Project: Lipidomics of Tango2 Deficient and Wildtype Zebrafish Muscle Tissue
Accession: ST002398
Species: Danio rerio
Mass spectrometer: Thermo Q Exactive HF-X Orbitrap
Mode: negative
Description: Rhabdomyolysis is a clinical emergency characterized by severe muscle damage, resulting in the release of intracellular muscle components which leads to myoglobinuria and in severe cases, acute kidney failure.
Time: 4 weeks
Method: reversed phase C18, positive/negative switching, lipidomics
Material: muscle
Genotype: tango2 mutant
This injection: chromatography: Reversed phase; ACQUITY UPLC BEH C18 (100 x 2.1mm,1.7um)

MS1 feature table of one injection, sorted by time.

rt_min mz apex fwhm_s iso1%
3.39 530.130 4.6e5 12 -
3.39 351.222 3.8e5 9 -
3.39 481.010 3.7e5 98 -
3.39 1365.982 3.2e5 22 -
3.41 791.516 1.7e6 11 52
3.41 536.165 9.0e5 17 39
3.41 453.107 8.3e5 8 -
3.41 455.104 4.8e5 9 -
3.41 523.288 3.0e5 32 -
3.41 895.137 2.3e5 13 -
3.44 564.110 1.2e6 8 26
3.44 409.333 1.1e6 25 37
3.44 562.113 1.0e6 9 36
3.44 572.385 8.6e5 15 -
3.44 463.284 3.2e5 23 -
3.44 619.225 2.4e5 17 -
3.44 320.997 2.3e5 13 -
3.46 321.211 1.3e6 11 -
3.46 574.354 5.5e5 18 -
3.46 536.254 3.6e5 17 -
3.46 635.378 3.5e5 12 -
3.48 522.285 9.0e5 61 -
3.48 1067.673 4.7e5 9 -
3.48 216.983 3.8e5 58 -
3.48 307.264 3.6e5 12 -
3.48 957.599 3.3e5 9 -
3.48 554.325 3.2e5 29 -
3.48 563.273 2.6e5 20 -
3.48 454.284 2.6e5 12 -
3.50 288.293 3.1e6 21 22
3.50 1006.688 1.7e6 11 49
3.50 592.364 1.5e6 16 -
3.50 512.364 1.2e6 15 -
3.50 218.901 1.1e6 22 -
3.50 353.307 7.9e5 27 -
3.50 546.284 7.9e5 19 -
3.50 603.161 7.0e5 16 40
3.50 1013.735 4.9e5 7 -
3.50 964.645 4.2e5 11 -
3.50 987.644 4.0e5 12 -
